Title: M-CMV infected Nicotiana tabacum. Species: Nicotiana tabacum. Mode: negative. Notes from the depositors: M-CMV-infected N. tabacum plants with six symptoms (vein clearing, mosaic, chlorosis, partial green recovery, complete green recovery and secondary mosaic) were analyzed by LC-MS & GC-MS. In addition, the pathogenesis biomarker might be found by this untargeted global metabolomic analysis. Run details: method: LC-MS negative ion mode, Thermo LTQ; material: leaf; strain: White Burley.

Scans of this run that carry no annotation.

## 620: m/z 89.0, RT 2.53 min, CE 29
88.8 [1000],
87.9 [283]

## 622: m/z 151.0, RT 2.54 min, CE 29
150.9 [1000],
132.9 [401],
121.8 [191],
99.9 [164],
118.8 [129],
98.8 [125],
106.8 [94],
131.0 [92],
88.9 [67],
135.8 [41],
131.9 [39],
100.8 [36],
107.7 [34],
92.8 [31],
122.9 [30],
112.7 [18],
133.7 [15],
105.7 [13]

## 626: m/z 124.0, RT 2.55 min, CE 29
61.7 [1000],
79.6 [715],
123.9 [221],
104.8 [64],
78.8 [58],
103.8 [36],
59.7 [24],
92.9 [24]

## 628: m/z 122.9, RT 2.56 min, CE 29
123.0 [1000],
77.9 [119],
59.8 [90],
58.6 [67],
103.7 [48],
104.6 [47],
91.9 [16],
56.9 [15],
79.9 [10]

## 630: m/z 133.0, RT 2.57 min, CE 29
132.9 [1000],
114.9 [13]

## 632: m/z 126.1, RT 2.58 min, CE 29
126.0 [1000],
124.9 [103]

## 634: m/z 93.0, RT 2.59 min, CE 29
92.8 [1000],
74.0 [4],
59.9 [2]

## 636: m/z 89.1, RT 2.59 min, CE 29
88.7 [1000],
87.7 [159]

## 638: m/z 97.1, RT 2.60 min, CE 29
96.7 [1000],
52.8 [26]

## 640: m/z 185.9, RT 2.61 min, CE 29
166.9 [1000],
166.1 [554],
146.8 [512],
147.8 [442],
167.9 [418],
123.8 [408],
91.8 [259],
140.9 [240],
124.9 [227],
90.9 [197],
122.8 [159],
115.9 [156],
92.8 [142],
121.8 [128],
186.1 [105],
89.8 [104],
135.1 [97],
148.9 [93]

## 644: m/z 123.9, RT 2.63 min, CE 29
61.7 [1000],
79.5 [843],
123.9 [387],
104.9 [126],
91.7 [66],
103.9 [63],
59.7 [54],
92.9 [41],
105.8 [26],
90.7 [23]

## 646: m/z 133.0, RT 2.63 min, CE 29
133.0 [1000],
114.9 [13]

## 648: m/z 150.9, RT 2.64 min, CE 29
150.9 [1000],
132.9 [303],
99.9 [130],
98.8 [100],
121.8 [95],
118.7 [92],
131.9 [81],
88.8 [79],
100.7 [61],
107.0 [58],
130.8 [45],
135.8 [34],
112.8 [33],
123.1 [19],
70.7 [17],
129.8 [13],
93.0 [11],
117.7 [11]

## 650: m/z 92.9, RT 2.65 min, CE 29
92.8 [1000],
72.9 [5]

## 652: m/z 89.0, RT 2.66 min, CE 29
88.8 [1000],
87.7 [193]

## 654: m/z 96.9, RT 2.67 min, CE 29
96.7 [1000],
52.7 [28],
66.9 [1]

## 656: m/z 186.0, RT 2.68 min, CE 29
166.9 [1000],
168.0 [671],
147.9 [470],
166.0 [435],
146.9 [430],
123.8 [402],
125.0 [363],
140.8 [344],
122.9 [211],
115.9 [200],
90.8 [191],
92.8 [190],
145.9 [181],
121.8 [154],
91.7 [140],
148.9 [137],
169.0 [130],
134.9 [130]

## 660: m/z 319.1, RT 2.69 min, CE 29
137.9 [1000],
183.9 [727],
181.8 [364],
182.9 [89],
301.0 [70],
275.0 [64],
257.0 [55],
123.0 [23],
247.2 [22],
139.9 [21]

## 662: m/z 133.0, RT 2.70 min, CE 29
132.8 [1000],
114.8 [17],
100.9 [3],
86.9 [1],
115.9 [1],
113.9 [1],
60.9 [1],
99.9 [1],
105.1 [1]

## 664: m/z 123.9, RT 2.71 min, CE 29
61.8 [1000],
79.7 [739],
123.9 [356],
105.0 [122],
104.1 [62],
78.6 [51],
106.0 [38],
59.9 [32]

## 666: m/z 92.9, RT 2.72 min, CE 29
92.7 [1000],
59.9 [1]

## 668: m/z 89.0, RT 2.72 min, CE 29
88.9 [1000],
87.8 [230]

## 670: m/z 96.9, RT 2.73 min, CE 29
96.8 [1000],
52.6 [35]

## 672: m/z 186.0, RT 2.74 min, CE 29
167.0 [1000],
168.0 [474],
146.8 [358],
123.9 [340],
147.9 [316],
125.0 [258],
166.1 [258],
93.0 [208],
91.9 [191],
141.0 [163],
121.7 [150],
122.8 [116],
145.7 [112],
116.0 [108],
117.0 [103],
90.9 [87],
155.0 [86],
134.9 [83]

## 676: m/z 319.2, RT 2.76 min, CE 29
137.8 [1000],
184.0 [720],
181.8 [321],
182.9 [91],
301.1 [86],
275.1 [62],
257.0 [50],
123.0 [37],
185.0 [35],
138.9 [34],
247.2 [26],
276.1 [23],
139.9 [21]

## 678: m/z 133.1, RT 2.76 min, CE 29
133.0 [1000],
114.9 [14]

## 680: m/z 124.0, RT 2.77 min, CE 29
61.7 [1000],
79.4 [682],
123.9 [240],
104.7 [97],
91.8 [47],
103.7 [32],
105.8 [23],
59.8 [20]

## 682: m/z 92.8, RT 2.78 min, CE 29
92.7 [1000],
73.9 [2],
72.9 [2],
60.9 [2],
63.0 [1]

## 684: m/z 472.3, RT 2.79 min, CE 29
454.3 [1000],
326.1 [110],
455.4 [43],
228.2 [31]

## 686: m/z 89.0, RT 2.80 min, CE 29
88.7 [1000],
87.7 [187]

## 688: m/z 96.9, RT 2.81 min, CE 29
96.7 [1000],
52.7 [28]

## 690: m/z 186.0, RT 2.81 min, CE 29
166.9 [1000],
168.0 [579],
146.8 [566],
147.9 [539],
166.1 [505],
123.9 [415],
92.0 [333],
92.9 [287],
122.7 [276],
124.9 [259],
115.9 [233],
145.8 [208],
116.8 [195],
141.0 [182],
90.9 [173],
121.8 [173],
148.9 [146],
135.0 [117]

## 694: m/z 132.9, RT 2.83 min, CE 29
133.0 [1000],
114.9 [18]

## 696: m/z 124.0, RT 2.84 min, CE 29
61.8 [1000],
79.6 [744],
123.7 [246],
104.8 [82],
103.7 [56],
59.8 [27],
91.9 [22]

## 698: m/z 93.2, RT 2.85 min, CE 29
73.9 [1000],
59.9 [385]

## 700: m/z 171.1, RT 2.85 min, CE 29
171.0 [1000],
153.9 [217],
152.9 [209],
126.9 [83],
124.9 [43],
151.9 [26],
140.9 [7]

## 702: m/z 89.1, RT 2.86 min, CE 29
88.7 [1000],
59.0 [1],
75.9 [1]

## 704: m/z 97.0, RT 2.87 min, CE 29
96.7 [1000],
52.8 [31]

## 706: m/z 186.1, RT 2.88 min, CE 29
166.9 [1000],
168.0 [686],
147.9 [518],
166.1 [506],
123.7 [440],
146.8 [438],
124.9 [346],
91.9 [274],
140.9 [223],
121.8 [197],
145.8 [186],
122.8 [153],
92.9 [150],
148.9 [150],
115.9 [145],
116.9 [142],
90.9 [118],
154.0 [87]

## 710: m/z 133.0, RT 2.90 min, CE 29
132.9 [1000],
114.7 [18]

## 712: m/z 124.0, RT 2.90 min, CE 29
61.6 [1000],
79.5 [784],
123.8 [312],
104.9 [99],
104.2 [68],
91.8 [45],
59.7 [33]

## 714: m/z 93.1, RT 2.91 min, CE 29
92.9 [1000],
91.8 [93]

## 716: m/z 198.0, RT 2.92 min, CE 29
180.9 [1000],
197.9 [53]

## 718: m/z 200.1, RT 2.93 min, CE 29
182.9 [1000],
182.0 [358],
183.9 [62],
71.8 [27],
199.9 [24]

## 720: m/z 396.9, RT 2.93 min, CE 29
198.0 [1000]

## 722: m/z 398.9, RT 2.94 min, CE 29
197.9 [1000],
200.0 [554],
199.0 [434]

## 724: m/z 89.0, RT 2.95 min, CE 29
88.8 [1000],
87.8 [162]

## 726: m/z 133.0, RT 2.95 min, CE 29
132.9 [1000],
114.8 [20],
88.9 [5]

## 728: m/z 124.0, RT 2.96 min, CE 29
61.8 [1000],
79.6 [723],
123.8 [364],
104.9 [118],
103.8 [35],
91.8 [27],
103.0 [24],
105.8 [21]

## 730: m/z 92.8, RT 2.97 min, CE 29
92.8 [1000],
74.1 [1]

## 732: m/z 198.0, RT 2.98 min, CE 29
180.9 [1000],
181.9 [76]

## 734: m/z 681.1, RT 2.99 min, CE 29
519.2 [1000],
357.3 [83]

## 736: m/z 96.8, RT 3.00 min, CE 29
96.7 [1000],
52.7 [35]

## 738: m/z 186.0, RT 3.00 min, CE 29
167.0 [1000],
146.9 [498],
148.0 [453],
168.0 [448],
125.0 [346],
123.9 [343],
140.9 [336],
165.9 [322],
91.7 [250],
92.8 [248],
90.8 [233],
123.0 [230],
121.9 [205],
146.0 [166],
115.9 [150],
141.9 [127],
134.8 [109],
148.9 [92]

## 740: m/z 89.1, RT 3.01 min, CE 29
88.8 [1000],
87.8 [132]

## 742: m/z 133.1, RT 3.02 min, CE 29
132.9 [1000],
114.9 [26]

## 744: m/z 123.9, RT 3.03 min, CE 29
61.7 [1000],
79.6 [654],
123.8 [270],
104.9 [53],
103.9 [25]

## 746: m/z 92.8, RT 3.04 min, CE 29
92.8 [1000],
89.9 [2]

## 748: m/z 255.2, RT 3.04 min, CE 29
240.0 [1000],
255.0 [780],
212.1 [315],
241.2 [200],
212.9 [54],
211.0 [44],
237.2 [36],
167.9 [24]

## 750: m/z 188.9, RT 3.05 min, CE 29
144.8 [1000]

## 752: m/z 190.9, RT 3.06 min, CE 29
146.7 [1000],
147.8 [36],
144.8 [22]

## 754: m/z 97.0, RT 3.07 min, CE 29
96.7 [1000],
52.7 [29]

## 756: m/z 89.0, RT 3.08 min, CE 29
88.8 [1000],
71.0 [1],
76.0 [1]

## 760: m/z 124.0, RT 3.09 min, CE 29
61.7 [1000],
79.6 [757],
123.8 [348],
104.9 [97],
103.9 [40],
92.7 [30],
91.7 [27],
59.8 [24],
105.9 [21]

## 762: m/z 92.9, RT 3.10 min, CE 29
92.7 [1000],
59.9 [1]

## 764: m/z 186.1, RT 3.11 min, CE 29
166.8 [1000],
168.0 [698],
147.0 [412],
165.9 [401],
123.9 [396],
124.9 [394],
148.0 [381],
141.0 [232],
91.9 [207],
92.9 [146],
149.0 [129],
116.8 [128],
134.9 [113],
122.9 [113],
121.9 [96],
169.0 [94],
90.8 [93],
89.0 [83]

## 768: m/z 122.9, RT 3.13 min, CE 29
122.8 [1000],
77.8 [103],
105.0 [76],
103.9 [45],
59.8 [37],
90.8 [36],
60.9 [13],
107.9 [10],
95.9 [8]

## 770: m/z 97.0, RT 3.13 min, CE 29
96.6 [1000],
52.6 [34]

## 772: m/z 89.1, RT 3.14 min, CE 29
88.8 [1000],
75.9 [1]

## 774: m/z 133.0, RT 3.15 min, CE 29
132.8 [1000],
114.8 [22]

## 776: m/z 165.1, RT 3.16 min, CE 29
147.0 [1000],
136.9 [641],
148.8 [529],
120.9 [380],
165.0 [321],
92.8 [286],
136.1 [276],
101.9 [204],
133.1 [192],
73.7 [174],
100.9 [161],
132.3 [153],
133.9 [133],
74.9 [126],
102.9 [121],
99.9 [116],
147.9 [108],
146.3 [107]

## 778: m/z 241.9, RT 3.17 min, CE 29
225.0 [1000]

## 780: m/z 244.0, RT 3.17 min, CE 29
226.8 [1000],
225.9 [104],
227.9 [66]

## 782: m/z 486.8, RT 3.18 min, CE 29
242.0 [1000],
244.0 [857],
243.3 [166],
225.0 [54],
226.9 [47]
